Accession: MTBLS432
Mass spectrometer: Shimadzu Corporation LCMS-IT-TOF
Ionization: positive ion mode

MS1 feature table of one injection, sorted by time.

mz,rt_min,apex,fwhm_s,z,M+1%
106.041,18.12,1.7e5,13,-,-
111.254,18.12,5.3e4,9,-,-
195.121,18.13,8.5e4,10,-,-
91.503,18.18,9.1e4,13,-,-
132.291,18.18,2.3e4,23,-,-
111.258,18.20,1.3e5,16,-,-
83.264,18.20,2.8e4,18,-,-
131.795,18.22,1.5e5,34,-,-
131.966,18.22,3.1e4,7,-,-
111.137,18.25,8.6e4,24,-,-
113.514,18.25,3.3e4,9,-,-
141.983,18.27,1.7e5,16,-,-
132.791,18.27,2.8e4,28,-,-
112.255,18.27,2.2e4,28,-,-
182.016,18.29,5.0e4,28,-,-
134.528,18.30,7.1e4,12,-,-
186.979,18.32,5.6e4,62,-,-
105.410,18.32,2.3e4,25,-,-
105.268,18.32,2.3e4,26,-,-
106.044,18.35,1.2e5,7,-,-
132.744,18.37,4.0e4,39,-,-
111.412,18.37,2.7e4,21,-,-
118.080,18.37,2.3e4,11,-,-
131.745,18.39,9.2e4,42,-,-
132.664,18.40,2.0e4,12,-,-
146.078,18.42,6.8e4,10,-,-
81.042,18.44,1.9e5,15,-,-
111.380,18.44,3.3e4,32,-,-
188.959,18.45,4.0e4,6,-,-
92.035,18.45,3.7e4,9,-,-
109.516,18.45,3.0e4,6,-,-
131.665,18.47,5.4e4,9,-,-
90.973,18.47,3.0e4,6,-,-
151.099,18.50,5.5e4,7,-,-
83.259,18.50,2.0e4,9,-,-
74.056,18.54,1.5e5,10,-,-
154.045,18.54,5.2e4,10,-,-
106.044,18.55,7.6e4,11,-,-
111.283,18.55,3.0e4,8,-,-
152.548,18.59,1.6e5,9,-,-
105.273,18.62,2.2e4,10,-,-
115.077,18.64,6.3e4,7,-,-
102.183,18.64,2.0e4,11,-,-
182.017,18.67,3.0e4,10,-,-
131.972,18.67,2.3e4,7,-,-
141.979,18.69,4.3e4,7,-,-
92.035,18.70,4.3e4,15,-,-
190.959,18.72,9.5e4,8,-,-
151.095,18.72,3.7e4,8,-,-
183.003,18.74,5.0e4,9,-,-
153.043,18.75,1.5e5,10,-,-
90.499,18.75,4.0e4,8,-,-
84.061,18.77,1.4e5,6,-,-
180.064,18.79,3.6e4,10,-,-
195.121,18.85,5.0e4,13,-,-
177.074,18.85,2.3e4,4,-,-
115.083,18.90,8.0e4,19,-,-
112.518,18.90,4.3e4,10,-,-
184.167,18.90,2.0e4,7,-,-
171.147,18.92,6.0e4,18,-,-
90.973,18.97,6.7e4,14,-,-
170.090,19.00,4.4e4,12,-,-
184.991,19.00,4.2e4,8,-,-
145.206,19.02,2.5e4,14,-,-
153.048,19.04,4.3e4,13,-,-
188.959,19.09,5.3e4,30,-,-
181.012,19.10,9.8e4,10,-,-
103.066,19.10,2.7e4,6,-,-
199.179,19.14,2.3e4,8,-,-
133.030,19.15,3.5e4,15,-,-
105.268,19.15,2.7e4,10,-,-
133.531,19.19,5.3e4,10,-,-
145.254,19.24,2.7e4,67,-,-
185.116,19.25,6.8e4,32,-,-
181.019,19.27,1.1e5,3,-,-
84.062,19.27,2.7e4,14,-,-
107.966,19.29,3.7e4,24,-,-
152.042,19.30,1.1e5,12,-,-
95.055,19.32,1.5e5,29,-,-
145.254,19.32,2.7e4,67,-,-
112.012,19.39,7.9e4,19,-,-
139.986,19.39,3.8e4,10,-,-
171.148,19.40,7.6e4,6,-,-
190.955,19.42,9.7e4,13,-,-
90.970,19.44,4.6e4,12,-,-
115.084,19.45,3.0e4,13,-,-
185.111,19.47,1.3e5,9,-,-
146.077,19.49,2.4e4,9,-,-
132.003,19.52,1.3e5,18,-,-
181.012,19.52,8.9e4,15,-,-
90.973,19.52,8.9e4,9,-,-
92.035,19.52,3.7e4,8,-,-
112.016,19.55,1.7e5,22,-,-
107.962,19.55,5.3e4,20,-,-
148.992,19.59,6.1e4,32,-,-
184.984,19.64,9.5e4,10,-,-
183.008,19.64,3.7e4,17,-,-
153.048,19.64,3.0e4,6,-,-
115.084,19.65,8.2e4,11,-,-
111.515,19.65,3.4e4,7,-,-
